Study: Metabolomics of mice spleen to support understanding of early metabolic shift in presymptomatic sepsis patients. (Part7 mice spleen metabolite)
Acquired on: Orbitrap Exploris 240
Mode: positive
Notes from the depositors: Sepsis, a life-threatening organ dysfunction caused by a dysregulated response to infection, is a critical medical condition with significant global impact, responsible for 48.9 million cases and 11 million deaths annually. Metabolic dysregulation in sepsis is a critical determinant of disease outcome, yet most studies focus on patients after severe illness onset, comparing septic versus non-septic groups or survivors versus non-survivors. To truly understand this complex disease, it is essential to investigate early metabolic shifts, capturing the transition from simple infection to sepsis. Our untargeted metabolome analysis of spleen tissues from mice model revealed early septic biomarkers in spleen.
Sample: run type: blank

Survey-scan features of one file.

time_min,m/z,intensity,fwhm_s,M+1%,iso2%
14.32,700.259,5.7e4,7,-,-
14.32,132.102,5.6e4,5,-,-
14.33,608.385,6.0e4,5,-,-
14.33,129.048,5.9e4,13,-,-
14.34,579.361,9.0e4,15,-,-
14.34,684.297,5.5e4,5,-,-
14.36,99.080,8.4e4,83,-,-
14.36,347.125,6.8e4,6,-,-
14.36,246.863,5.8e4,3,-,-
14.37,187.133,8.5e4,8,-,-
14.37,213.160,8.4e4,27,-,-
14.37,439.380,7.5e4,14,-,-
14.37,215.070,7.4e4,11,-,-
14.37,343.296,7.0e4,16,-,-
14.37,565.855,6.6e4,11,-,-
14.38,282.204,8.1e4,29,-,-
14.38,457.329,7.0e4,7,-,-
14.39,892.543,7.8e4,5,-,-
14.39,481.890,7.3e4,11,-,-
14.39,326.147,6.8e4,16,-,-
14.39,380.337,6.4e4,38,-,-
14.39,716.437,5.9e4,21,-,-
14.39,216.086,5.6e4,6,-,-
14.40,467.301,8.5e4,8,-,-
14.40,631.392,8.4e4,45,-,-
14.40,553.116,8.4e4,9,-,-
14.40,172.170,7.9e4,18,-,-
14.40,573.359,7.5e4,9,-,-
14.40,193.159,7.2e4,11,-,-
14.40,143.107,7.0e4,15,-,-
14.40,184.133,6.5e4,5,-,-
14.40,114.066,6.2e4,12,-,-
14.40,444.254,6.1e4,4,-,-
14.41,341.269,8.8e4,8,-,-
14.41,700.261,6.4e4,25,-,-
14.41,207.174,6.1e4,7,-,-
14.41,456.441,5.7e4,4,-,-
14.42,87.085,1.0e5,7,-,-
14.42,684.203,7.7e4,48,-,-
14.42,85.101,7.3e4,11,-,-
14.42,185.154,6.7e4,30,-,-
14.43,475.173,9.0e4,11,-,-
14.43,407.186,8.9e4,10,-,-
14.43,371.225,8.4e4,11,-,-
14.43,245.051,7.2e4,11,-,-
14.43,210.110,6.7e4,14,-,-
14.43,265.179,6.6e4,9,-,-
14.43,361.222,6.6e4,14,-,-
14.43,288.290,6.6e4,14,-,-
14.43,67.054,5.9e4,11,-,-
14.44,117.018,7.6e4,6,-,-
14.44,220.935,7.0e4,18,-,-
14.45,313.177,8.0e4,24,-,-
14.45,244.227,7.3e4,11,-,-
14.45,543.842,7.3e4,8,-,-
14.45,647.559,6.8e4,18,-,-
14.45,365.303,6.4e4,8,-,-
14.45,192.008,6.0e4,9,-,-
14.45,513.416,5.8e4,9,-,-
14.45,184.144,5.7e4,5,-,-
14.45,672.411,5.5e4,6,-,-
14.45,313.310,5.5e4,9,-,-
14.45,566.570,5.4e4,16,-,-
14.45,241.142,5.3e4,9,-,-
14.47,356.279,1.9e5,7,-,-
14.47,187.096,7.5e4,22,-,-
14.47,279.232,7.2e4,13,-,-
14.47,533.341,7.2e4,12,-,-
14.47,804.490,7.1e4,22,-,-
14.47,230.890,7.0e4,20,-,-
14.48,600.697,7.1e4,3,-,-
14.48,297.242,6.7e4,3,-,-
14.48,506.191,6.5e4,8,-,-
14.48,397.271,6.3e4,10,-,-
14.48,132.102,5.7e4,4,-,-
14.48,121.954,5.7e4,5,-,-
14.48,130.123,5.1e4,6,-,-
14.48,355.287,4.5e4,5,-,-
14.49,496.421,6.9e4,12,-,-
14.49,469.329,6.8e4,13,-,-
14.49,304.905,5.5e4,5,-,-
14.50,249.206,8.4e4,81,-,-
14.50,267.231,6.7e4,10,-,-
14.50,196.126,6.7e4,10,-,-
14.50,141.001,5.9e4,6,-,-
14.50,225.185,5.9e4,10,-,-
14.50,308.280,5.8e4,4,-,-
14.50,246.862,5.8e4,4,-,-
14.51,587.868,6.4e4,6,-,-
14.51,106.086,6.3e4,13,-,-
14.51,256.300,6.1e4,24,-,-
14.51,656.401,5.4e4,8,-,-
14.53,337.932,7.3e4,5,-,-
14.53,551.345,7.1e4,18,-,-
14.53,744.451,7.0e4,5,-,-
14.53,233.175,6.7e4,12,-,-
14.53,218.212,6.6e4,13,-,-
14.53,177.956,6.6e4,32,-,-
14.53,423.275,5.3e4,8,-,-
14.54,97.101,7.4e4,16,-,-
14.54,467.301,6.7e4,7,-,-
14.54,103.050,6.3e4,13,-,-
14.54,285.206,6.3e4,15,-,-
14.55,422.311,6.6e4,30,-,-
14.55,190.988,6.6e4,36,-,-
14.55,148.097,5.8e4,7,-,-
14.55,89.964,5.6e4,9,-,-
14.56,502.840,6.2e4,8,-,-
14.57,334.308,1.1e5,15,-,-
14.57,579.361,6.0e4,7,-,-
14.59,84.044,7.2e4,5,-,-
14.59,127.112,7.1e4,55,-,-
14.60,206.988,6.5e4,35,-,-
14.60,215.126,6.3e4,5,-,-
14.60,556.442,5.2e4,5,-,-
14.60,128.964,5.1e4,7,-,-
14.61,518.812,7.2e4,21,-,-
14.61,172.170,6.0e4,5,-,-
14.61,483.816,5.2e4,8,-,-
14.63,380.301,6.0e4,14,-,-
14.64,184.144,6.9e4,8,-,-
14.64,595.372,6.6e4,6,-,-
14.64,253.946,5.9e4,8,-,-
14.65,365.303,6.6e4,11,-,-
14.65,150.112,6.2e4,5,-,-
14.65,135.080,4.6e4,3,-,-
14.66,174.962,6.9e4,36,-,-
14.66,440.268,6.6e4,13,-,-
14.66,133.960,6.3e4,11,-,-
14.66,202.144,6.1e4,7,-,-
14.66,267.268,6.1e4,7,-,-
14.66,210.110,5.2e4,6,-,-
14.67,320.920,6.9e4,7,-,-
14.67,653.407,5.3e4,5,-,-
14.69,213.185,7.9e4,23,-,-
14.69,155.118,5.7e4,8,-,-
14.70,543.842,8.6e4,17,-,-
14.70,297.242,6.2e4,17,-,-
14.70,181.987,6.1e4,16,-,-
14.70,111.055,5.5e4,8,-,-
14.71,587.868,7.9e4,16,-,-
14.71,230.183,7.4e4,13,-,-
14.71,503.799,7.4e4,19,-,-
14.71,154.123,6.5e4,11,-,-
14.71,215.126,6.3e4,10,-,-
14.72,315.134,7.7e4,53,-,-
14.72,207.159,7.1e4,56,-,-
14.72,472.780,6.4e4,9,-,-
14.73,85.101,7.1e4,14,-,-
14.73,440.869,5.5e4,3,-,-
14.74,127.075,7.7e4,50,-,-
14.74,220.935,6.4e4,5,-,-
14.74,129.048,5.9e4,20,-,-
14.74,332.291,5.3e4,4,-,-
14.75,244.227,6.4e4,16,-,-
14.76,446.802,5.3e4,10,-,-
14.77,288.290,6.4e4,22,-,-
14.77,308.280,5.8e4,12,-,-
14.77,595.371,5.6e4,5,-,-
14.78,760.463,7.6e4,32,-,-
14.78,268.227,7.1e4,18,-,-
14.78,152.969,7.1e4,11,-,-
14.78,237.148,5.6e4,6,-,-
14.80,609.881,6.9e4,17,-,-
14.80,237.221,6.5e4,22,-,-
14.80,225.111,6.0e4,6,-,-
14.80,257.247,5.7e4,5,-,-
14.81,716.437,6.3e4,9,-,-
14.82,719.703,6.5e4,22,-,-
14.82,200.165,6.2e4,19,-,-
14.82,267.231,5.6e4,6,-,-
14.83,175.036,5.9e4,8,-,-
14.83,75.100,5.5e4,6,-,-
14.83,700.427,5.0e4,5,-,-
14.84,412.378,2.4e5,9,34,-
14.84,549.507,7.4e4,34,-,-
14.84,804.490,6.5e4,12,-,-
14.84,593.443,6.4e4,5,-,-
14.84,744.453,5.2e4,9,-,-
14.85,448.350,8.0e4,42,-,-
14.85,184.133,5.9e4,11,-,-
14.85,142.123,5.1e4,14,-,-
14.87,73.969,7.2e4,9,-,-
14.87,365.303,6.2e4,9,-,-
14.87,397.271,5.4e4,12,-,-
14.87,230.890,5.3e4,6,-,-
14.87,121.954,5.0e4,5,-,-
14.88,269.174,6.5e4,6,-,-
14.88,153.127,6.2e4,18,-,-
14.88,352.160,5.8e4,7,-,-
14.88,336.326,5.6e4,9,-,-
14.89,305.245,7.9e4,5,-,-
14.89,511.327,6.6e4,6,-,-
14.89,700.261,5.8e4,6,-,-
14.89,203.107,5.7e4,11,-,-
14.92,628.194,2.5e5,8,-,-
14.92,630.193,1.1e5,7,-,-
14.92,309.241,5.5e4,7,-,-
14.93,242.211,9.5e4,7,-,-
14.93,181.086,4.7e4,6,-,-
14.95,253.946,6.4e4,5,-,-
14.95,220.935,5.9e4,6,-,-
